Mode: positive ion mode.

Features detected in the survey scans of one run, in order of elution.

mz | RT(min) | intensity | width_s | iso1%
434.236 | 2.08 | 8.5e3 | 2 | 50
425.726 | 2.08 | 3.6e3 | 3 | -
195.965 | 2.08 | 3.4e3 | 3 | -
167.551 | 2.08 | 4.2e3 | 4 | -
425.250 | 2.09 | 1.1e4 | 2 | 31
513.095 | 2.09 | 5.5e3 | 2 | -
274.646 | 2.09 | 3.7e3 | 3 | -
368.188 | 2.09 | 3.3e3 | 2 | -
422.690 | 2.09 | 4.1e3 | 2 | 53
173.928 | 2.09 | 3.5e3 | 111 | -
172.309 | 2.10 | 2.0e4 | 2 | -
403.718 | 2.10 | 1.8e4 | 1 | 49
510.255 | 2.10 | 5.6e3 | 2 | 57
554.258 | 2.10 | 4.8e3 | 2 | 68
300.688 | 2.10 | 4.0e3 | 2 | -
521.287 | 2.10 | 7.9e3 | 2 | -
154.990 | 2.10 | 6.5e3 | 88 | -
360.511 | 2.10 | 5.0e3 | 2 | 55
521.796 | 2.10 | 3.9e3 | 2 | -
464.435 | 2.10 | 3.5e3 | 3 | -
348.196 | 2.11 | 1.0e4 | 2 | 42
242.100 | 2.11 | 4.4e3 | 2 | -
283.651 | 2.11 | 4.0e3 | 2 | -
220.117 | 2.11 | 1.2e4 | 2 | -
345.201 | 2.11 | 3.4e3 | 2 | 52
236.999 | 2.12 | 4.4e3 | 2 | -
375.208 | 2.12 | 4.3e3 | 2 | -
189.122 | 2.13 | 5.3e3 | 2 | -
187.055 | 2.13 | 3.7e3 | 40 | 23
143.118 | 2.13 | 3.5e3 | 2 | -
453.560 | 2.13 | 9.8e3 | 3 | 65
281.151 | 2.13 | 7.0e3 | 2 | -
302.688 | 2.13 | 6.6e3 | 2 | 38
367.705 | 2.13 | 4.0e3 | 2 | -
336.166 | 2.13 | 3.2e3 | 2 | -
384.116 | 2.14 | 9.3e3 | 2 | -
315.191 | 2.14 | 7.4e3 | 3 | 49
218.148 | 2.14 | 6.8e3 | 2 | -
237.121 | 2.14 | 6.6e3 | 2 | -
397.220 | 2.14 | 3.4e3 | 2 | 59
358.209 | 2.14 | 3.2e3 | 2 | -
325.665 | 2.15 | 9.5e3 | 2 | -
202.013 | 2.15 | 5.4e3 | 144 | -
472.279 | 2.15 | 3.7e3 | 2 | 49
668.784 | 2.15 | 3.5e3 | 2 | 57
406.198 | 2.15 | 3.4e3 | 1 | -
247.128 | 2.15 | 1.9e4 | 2 | -
461.248 | 2.15 | 1.4e4 | 2 | 22
390.212 | 2.15 | 1.3e4 | 2 | 27
250.103 | 2.15 | 8.0e3 | 1 | -
409.145 | 2.15 | 6.9e3 | 2 | -
201.122 | 2.15 | 5.2e3 | 3 | -
204.133 | 2.15 | 5.2e3 | 2 | -
423.142 | 2.15 | 4.8e3 | 2 | -
521.269 | 2.15 | 3.7e3 | 2 | 52
258.130 | 2.15 | 3.3e3 | 9 | -
120.080 | 2.16 | 8.8e3 | 3 | -
347.852 | 2.16 | 6.4e3 | 2 | 62
688.821 | 2.16 | 3.2e3 | 2 | 61
128.019 | 2.16 | 1.5e4 | 225 | -
231.907 | 2.16 | 6.1e3 | 2 | -
70.012 | 2.16 | 5.5e3 | 91 | -
218.151 | 2.17 | 7.2e3 | 4 | -
236.999 | 2.17 | 4.0e3 | 3 | -
431.533 | 2.17 | 3.9e3 | 2 | 75
632.824 | 2.17 | 1.6e4 | 2 | -
422.220 | 2.17 | 1.2e4 | 2 | -
422.053 | 2.17 | 7.5e3 | 2 | 123
267.166 | 2.17 | 4.9e3 | 3 | -
422.557 | 2.17 | 4.2e3 | 2 | -
642.057 | 2.17 | 3.6e3 | 2 | 90
333.211 | 2.17 | 3.5e3 | 2 | -
506.861 | 2.18 | 1.2e4 | 2 | -
632.574 | 2.18 | 1.2e4 | 2 | 104
442.277 | 2.18 | 1.0e4 | 2 | 25
457.778 | 2.18 | 6.0e3 | 3 | 63
318.169 | 2.18 | 5.7e3 | 2 | -
143.117 | 2.18 | 5.1e3 | 3 | -
507.064 | 2.18 | 4.5e3 | 3 | -
642.307 | 2.18 | 4.4e3 | 2 | 39
305.853 | 2.18 | 4.4e3 | 2 | -
514.054 | 2.18 | 4.0e3 | 3 | -
513.850 | 2.18 | 3.6e3 | 2 | -
305.523 | 2.18 | 7.8e3 | 3 | -
240.616 | 2.18 | 3.4e3 | 2 | -
322.189 | 2.18 | 3.2e3 | 3 | -
171.110 | 2.18 | 3.1e3 | 2 | -
126.990 | 2.19 | 5.1e3 | 40 | -
464.213 | 2.19 | 4.3e3 | 2 | -
501.684 | 2.19 | 3.7e3 | 2 | -
207.110 | 2.20 | 1.4e4 | 2 | 9
272.933 | 2.20 | 6.8e3 | 8 | -
597.761 | 2.20 | 6.2e3 | 2 | 61
630.734 | 2.20 | 5.2e3 | 2 | -
169.045 | 2.20 | 4.6e3 | 230 | -
616.734 | 2.20 | 4.0e3 | 2 | -
147.035 | 2.20 | 3.7e3 | 7 | -
284.168 | 2.20 | 3.5e3 | 2 | -
380.634 | 2.20 | 3.4e3 | 2 | -
220.023 | 2.20 | 3.1e3 | 5 | -
336.629 | 2.20 | 3.9e3 | 2 | -
331.509 | 2.20 | 3.7e3 | 1 | 68
201.043 | 2.20 | 3.3e3 | 1 | -
344.678 | 2.20 | 3.1e3 | 1 | -
274.965 | 2.21 | 3.3e3 | 8 | -
364.718 | 2.21 | 4.0e3 | 2 | -
200.602 | 2.21 | 3.6e3 | 3 | -
334.160 | 2.22 | 9.9e3 | 2 | -
244.165 | 2.22 | 5.8e3 | 2 | -
529.242 | 2.22 | 4.8e3 | 2 | -
236.999 | 2.22 | 4.7e3 | 3 | -
380.461 | 2.22 | 4.3e3 | 2 | 48
405.675 | 2.22 | 3.9e3 | 2 | -
364.867 | 2.22 | 7.5e3 | 2 | -
458.902 | 2.22 | 5.0e3 | 2 | 84
561.284 | 2.22 | 3.2e3 | 3 | -
441.691 | 2.23 | 1.9e4 | 2 | 54
395.174 | 2.23 | 1.6e4 | 2 | -
334.649 | 2.23 | 1.5e4 | 2 | 37
388.153 | 2.23 | 1.5e4 | 2 | 38
403.158 | 2.23 | 1.4e4 | 2 | 45
767.358 | 2.23 | 1.1e4 | 2 | 34
329.944 | 2.23 | 6.6e3 | 2 | -
373.200 | 2.23 | 5.4e3 | 3 | -
330.194 | 2.23 | 5.3e3 | 2 | -
453.186 | 2.23 | 4.2e3 | 2 | -
359.262 | 2.23 | 3.9e3 | 3 | -
311.132 | 2.23 | 3.1e3 | 2 | -
433.169 | 2.23 | 3.1e3 | 1 | -
185.164 | 2.23 | 1.6e4 | 2 | 11
860.398 | 2.23 | 1.1e4 | 2 | 43
473.260 | 2.23 | 9.4e3 | 2 | -
751.390 | 2.23 | 9.1e3 | 2 | 44
392.169 | 2.23 | 8.3e3 | 2 | -
517.497 | 2.23 | 7.5e3 | 1 | -
269.106 | 2.23 | 6.5e3 | 2 | 38
395.671 | 2.23 | 6.1e3 | 2 | -
294.797 | 2.23 | 6.1e3 | 2 | 64
391.667 | 2.23 | 4.8e3 | 2 | -
375.180 | 2.23 | 4.7e3 | 2 | -
452.141 | 2.23 | 4.5e3 | 3 | -
375.674 | 2.23 | 4.2e3 | 2 | -
326.137 | 2.23 | 4.1e3 | 2 | -
325.643 | 2.23 | 3.8e3 | 2 | -
431.419 | 2.23 | 3.8e3 | 1 | -
411.142 | 2.23 | 3.6e3 | 2 | -
492.163 | 2.23 | 3.4e3 | 2 | -
439.584 | 2.23 | 3.3e3 | 2 | 87
471.218 | 2.23 | 3.2e3 | 2 | -
436.229 | 2.23 | 3.0e3 | 2 | -
392.859 | 2.24 | 5.9e3 | 2 | 69
292.762 | 2.24 | 3.3e3 | 2 | -
438.634 | 2.24 | 3.1e3 | 2 | -
664.249 | 2.24 | 1.8e4 | 3 | 59
418.158 | 2.24 | 5.9e3 | 1 | 71
313.876 | 2.24 | 4.6e3 | 2 | -
386.854 | 2.24 | 4.5e3 | 2 | -
650.726 | 2.24 | 4.1e3 | 3 | -
424.695 | 2.24 | 4.0e3 | 2 | -
672.232 | 2.24 | 3.8e3 | 3 | -
650.216 | 2.24 | 3.8e3 | 3 | -
637.723 | 2.24 | 3.4e3 | 1 | -
626.729 | 2.24 | 3.4e3 | 2 | -
461.782 | 2.24 | 3.2e3 | 2 | -
404.733 | 2.24 | 3.2e3 | 1 | -
622.016 | 2.24 | 3.0e3 | 2 | -
629.746 | 2.25 | 1.2e4 | 2 | 40
613.771 | 2.25 | 1.1e4 | 3 | 57
400.186 | 2.25 | 9.6e3 | 2 | 66
600.772 | 2.25 | 7.7e3 | 2 | -
403.483 | 2.25 | 7.0e3 | 2 | -
703.724 | 2.25 | 6.7e3 | 2 | 65
332.217 | 2.25 | 6.6e3 | 3 | -
299.886 | 2.25 | 6.6e3 | 2 | -
304.386 | 2.25 | 6.2e3 | 2 | -
313.174 | 2.25 | 5.7e3 | 2 | -
304.635 | 2.25 | 3.9e3 | 2 | -
227.174 | 2.25 | 3.9e3 | 2 | -
647.728 | 2.25 | 3.7e3 | 2 | 47
147.035 | 2.25 | 3.6e3 | 5 | -
570.710 | 2.25 | 3.5e3 | 3 | -
602.782 | 2.25 | 3.1e3 | 2 | -
576.250 | 2.26 | 1.8e4 | 2 | 28
303.161 | 2.26 | 1.8e4 | 2 | 23
605.315 | 2.26 | 1.4e4 | 2 | 62
277.107 | 2.26 | 9.1e3 | 2 | -
570.230 | 2.26 | 8.0e3 | 2 | -
703.732 | 2.26 | 6.4e3 | 3 | 67
436.746 | 2.26 | 6.1e3 | 2 | 53
512.922 | 2.26 | 5.4e3 | 2 | 89
412.836 | 2.26 | 4.7e3 | 2 | -
396.207 | 2.26 | 4.6e3 | 2 | -
554.267 | 2.26 | 1.5e4 | 2 | 24
605.310 | 2.26 | 1.4e4 | 3 | 60
143.081 | 2.26 | 1.3e4 | 2 | -
624.282 | 2.26 | 7.7e3 | 2 | 53
597.326 | 2.26 | 7.6e3 | 2 | -
115.085 | 2.26 | 7.1e3 | 2 | -
327.596 | 2.26 | 7.0e3 | 1 | -
416.525 | 2.26 | 6.9e3 | 2 | 65
190.750 | 2.26 | 6.1e3 | 2 | -
398.552 | 2.26 | 5.6e3 | 1 | 71
466.219 | 2.26 | 5.0e3 | 2 | 50
616.309 | 2.26 | 4.3e3 | 2 | 60
601.513 | 2.26 | 4.2e3 | 1 | -
336.092 | 2.26 | 4.1e3 | 2 | -
244.165 | 2.26 | 3.7e3 | 2 | -
779.857 | 2.26 | 3.7e3 | 2 | 78
270.191 | 2.27 | 8.0e3 | 2 | -
304.174 | 2.27 | 4.3e3 | 2 | -
501.428 | 2.27 | 4.0e3 | 4 | -
470.229 | 2.27 | 2.0e4 | 2 | 81
309.693 | 2.27 | 1.9e4 | 2 | 35
715.826 | 2.27 | 1.6e4 | 3 | 65
312.175 | 2.27 | 1.6e4 | 2 | 64
318.841 | 2.27 | 1.4e4 | 2 | -
451.265 | 2.27 | 1.2e4 | 2 | 26
418.266 | 2.27 | 6.9e3 | 2 | -
387.185 | 2.27 | 6.2e3 | 3 | -
501.266 | 2.27 | 6.0e3 | 3 | 42
212.139 | 2.27 | 5.5e3 | 2 | -
618.380 | 2.27 | 4.8e3 | 2 | -
328.670 | 2.27 | 4.5e3 | 2 | -
373.723 | 2.27 | 4.5e3 | 2 | 38
362.661 | 2.27 | 4.4e3 | 2 | -
482.878 | 2.27 | 4.1e3 | 2 | -
506.720 | 2.27 | 3.6e3 | 2 | -
252.133 | 2.27 | 3.5e3 | 2 | -
319.183 | 2.27 | 3.5e3 | 3 | -
255.006 | 2.27 | 3.1e3 | 3 | -
325.496 | 2.27 | 3.0e3 | 2 | -
495.732 | 2.28 | 1.9e4 | 2 | 51
715.837 | 2.28 | 1.5e4 | 2 | 69
502.253 | 2.28 | 1.2e4 | 2 | -
726.821 | 2.28 | 9.8e3 | 2 | 70
484.886 | 2.28 | 8.3e3 | 2 | 71
327.523 | 2.28 | 7.0e3 | 2 | 60
704.832 | 2.28 | 7.0e3 | 2 | 75
405.201 | 2.28 | 6.1e3 | 2 | -
488.247 | 2.28 | 4.7e3 | 2 | -
362.416 | 2.28 | 4.7e3 | 2 | -
514.704 | 2.28 | 4.4e3 | 2 | 56
766.297 | 2.28 | 4.0e3 | 2 | 76
490.779 | 2.28 | 3.9e3 | 2 | 51
478.258 | 2.28 | 3.6e3 | 3 | -
435.234 | 2.28 | 3.5e3 | 2 | -
328.799 | 2.28 | 3.2e3 | 2 | -
272.936 | 2.28 | 6.6e3 | 4 | -
316.053 | 2.28 | 4.4e3 | 3 | -
326.427 | 2.28 | 4.2e3 | 2 | -
253.118 | 2.28 | 3.6e3 | 2 | -
407.186 | 2.28 | 3.3e3 | 2 | -
680.358 | 2.29 | 8.4e3 | 4 | -
543.952 | 2.29 | 6.3e3 | 2 | 82
207.111 | 2.29 | 5.0e3 | 4 | -
236.999 | 2.29 | 4.5e3 | 2 | -
407.194 | 2.29 | 3.6e3 | 2 | -
341.684 | 2.29 | 3.2e3 | 1 | -
463.782 | 2.29 | 3.2e3 | 1 | -
516.306 | 2.29 | 3.0e3 | 2 | -
359.657 | 2.29 | 1.3e4 | 3 | -
235.106 | 2.29 | 5.6e3 | 3 | -
392.705 | 2.30 | 8.9e3 | 2 | 28
136.061 | 2.30 | 7.0e3 | 4 | -
218.974 | 2.30 | 4.5e3 | 3 | -
392.955 | 2.30 | 4.5e3 | 2 | -
364.181 | 2.30 | 3.5e3 | 2 | -
139.018 | 2.30 | 9.7e3 | 237 | -
594.827 | 2.30 | 8.7e3 | 2 | 63
239.149 | 2.30 | 7.6e3 | 2 | -
409.538 | 2.30 | 7.5e3 | 2 | 70
456.770 | 2.30 | 6.2e3 | 2 | 59
341.863 | 2.30 | 4.4e3 | 2 | 83
307.406 | 2.30 | 4.4e3 | 2 | -
304.850 | 2.30 | 4.3e3 | 2 | 55
408.244 | 2.30 | 4.1e3 | 2 | 64
437.174 | 2.30 | 4.0e3 | 2 | -
711.327 | 2.30 | 3.5e3 | 2 | 79
114.090 | 2.30 | 3.4e3 | 3 | -
307.904 | 2.30 | 3.4e3 | 27 | -
298.671 | 2.30 | 3.1e3 | 2 | -
361.889 | 2.31 | 8.2e3 | 2 | -
230.138 | 2.31 | 5.7e3 | 6 | -
375.186 | 2.31 | 3.5e3 | 3 | -
230.141 | 2.31 | 5.3e3 | 3 | -
383.733 | 2.31 | 4.7e3 | 2 | -
218.977 | 2.31 | 4.7e3 | 5 | -
427.694 | 2.31 | 4.6e3 | 2 | -
351.208 | 2.31 | 4.2e3 | 2 | -
346.858 | 2.31 | 3.8e3 | 2 | -
353.217 | 2.31 | 3.4e3 | 4 | -
569.316 | 2.31 | 3.3e3 | 2 | -
285.687 | 2.32 | 1.1e4 | 2 | -
487.793 | 2.32 | 1.0e4 | 2 | 57
257.979 | 2.32 | 6.1e3 | 5 | -
320.190 | 2.32 | 3.1e3 | 4 | -
401.248 | 2.32 | 8.4e3 | 2 | 66
382.198 | 2.32 | 5.1e3 | 2 | -
338.180 | 2.32 | 4.1e3 | 2 | 74
634.337 | 2.32 | 3.5e3 | 3 | 123
346.220 | 2.33 | 1.5e4 | 2 | -
348.174 | 2.33 | 6.1e3 | 1 | -
541.605 | 2.33 | 3.9e3 | 2 | 86
386.212 | 2.33 | 3.8e3 | 2 | -
725.724 | 2.33 | 3.5e3 | 2 | -
593.658 | 2.33 | 5.0e3 | 3 | 83
120.080 | 2.33 | 5.0e3 | 5 | -
430.724 | 2.33 | 4.0e3 | 2 | -
306.041 | 2.33 | 3.2e3 | 2 | -
170.059 | 2.34 | 1.4e4 | 2 | -
159.090 | 2.34 | 1.1e4 | 2 | -
117.056 | 2.34 | 8.9e3 | 2 | -
132.080 | 2.34 | 8.8e3 | 2 | -
178.133 | 2.34 | 8.5e3 | 2 | -
115.053 | 2.34 | 7.6e3 | 2 | -
289.049 | 2.34 | 7.5e3 | 2 | 20
130.065 | 2.34 | 6.8e3 | 1 | -
438.586 | 2.34 | 5.6e3 | 2 | 48
142.064 | 2.34 | 4.9e3 | 2 | -
227.078 | 2.34 | 4.6e3 | 2 | -
302.193 | 2.34 | 4.1e3 | 2 | -
622.333 | 2.34 | 3.8e3 | 2 | -
457.758 | 2.34 | 3.5e3 | 2 | -
436.252 | 2.34 | 3.4e3 | 2 | -
600.280 | 2.34 | 3.3e3 | 2 | -
657.774 | 2.34 | 7.3e3 | 2 | 56
815.329 | 2.34 | 6.1e3 | 2 | 35
635.794 | 2.34 | 4.4e3 | 2 | -
436.852 | 2.34 | 3.1e3 | 2 | -
387.556 | 2.35 | 8.0e3 | 2 | -
340.191 | 2.35 | 5.8e3 | 2 | -
369.205 | 2.35 | 1.1e4 | 2 | 65
590.313 | 2.35 | 8.7e3 | 3 | -
414.909 | 2.35 | 8.4e3 | 2 | 61
708.103 | 2.35 | 7.6e3 | 2 | 130
416.241 | 2.35 | 6.0e3 | 3 | -
471.045 | 2.35 | 5.3e3 | 3 | -
126.990 | 2.35 | 5.2e3 | 8 | -
590.569 | 2.35 | 5.0e3 | 3 | -
472.254 | 2.35 | 4.5e3 | 2 | -
437.752 | 2.35 | 4.4e3 | 2 | -
437.252 | 2.35 | 4.0e3 | 2 | -
510.274 | 2.35 | 3.8e3 | 2 | -
472.654 | 2.35 | 3.1e3 | 2 | -
708.356 | 2.36 | 1.4e4 | 2 | 44
520.745 | 2.36 | 9.2e3 | 2 | 56
708.115 | 2.36 | 8.4e3 | 3 | -
567.089 | 2.36 | 8.3e3 | 2 | -
566.689 | 2.36 | 6.9e3 | 1 | -
338.170 | 2.36 | 6.8e3 | 2 | 53
590.059 | 2.36 | 6.5e3 | 3 | 75
567.293 | 2.36 | 6.2e3 | 3 | -
536.078 | 2.36 | 5.8e3 | 2 | -
506.748 | 2.36 | 4.9e3 | 2 | 96
535.675 | 2.36 | 4.7e3 | 2 | -
472.459 | 2.36 | 4.7e3 | 2 | -
574.285 | 2.36 | 4.3e3 | 3 | -
588.555 | 2.36 | 4.2e3 | 2 | -
517.740 | 2.36 | 4.0e3 | 2 | 53
399.554 | 2.36 | 3.5e3 | 2 | -
717.848 | 2.36 | 3.5e3 | 3 | -
471.248 | 2.36 | 3.4e3 | 3 | -
498.764 | 2.36 | 3.4e3 | 2 | -
529.272 | 2.36 | 3.0e3 | 3 | -
566.894 | 2.37 | 1.1e4 | 2 | -
535.880 | 2.37 | 7.1e3 | 3 | -
218.151 | 2.37 | 6.9e3 | 14 | -
574.481 | 2.37 | 4.9e3 | 2 | -
386.625 | 2.37 | 4.0e3 | 2 | -
470.850 | 2.37 | 4.0e3 | 2 | -
574.676 | 2.37 | 3.5e3 | 2 | -
588.304 | 2.37 | 3.5e3 | 3 | 95
473.252 | 2.37 | 3.2e3 | 3 | -
644.859 | 2.37 | 8.4e3 | 2 | 61
441.330 | 2.38 | 1.1e4 | 2 | -
577.265 | 2.38 | 8.1e3 | 2 | 37
346.194 | 2.38 | 8.0e3 | 2 | -
297.165 | 2.38 | 5.3e3 | 2 | -
347.956 | 2.38 | 3.5e3 | 2 | -
221.169 | 2.38 | 7.3e3 | 2 | -
281.113 | 2.39 | 6.8e3 | 2 | -
435.229 | 2.39 | 6.2e3 | 2 | 37
473.909 | 2.39 | 5.0e3 | 1 | 88
114.091 | 2.39 | 4.1e3 | 3 | -
435.485 | 2.39 | 3.8e3 | 2 | -
371.628 | 2.39 | 1.9e4 | 2 | -
704.298 | 2.39 | 1.6e4 | 2 | 33
605.285 | 2.39 | 8.5e3 | 2 | 61
534.290 | 2.39 | 8.1e3 | 3 | 79
438.255 | 2.39 | 5.9e3 | 2 | 50
351.726 | 2.39 | 4.7e3 | 2 | -
627.267 | 2.39 | 4.6e3 | 2 | 60
334.642 | 2.39 | 4.6e3 | 2 | -
400.969 | 2.39 | 4.4e3 | 2 | -
89.507 | 2.39 | 3.7e3 | 130 | -
363.638 | 2.39 | 3.5e3 | 2 | -
417.877 | 2.39 | 3.1e3 | 2 | -
370.205 | 2.40 | 1.8e4 | 2 | 66
292.505 | 2.40 | 4.9e3 | 2 | -
520.275 | 2.40 | 3.5e3 | 2 | -
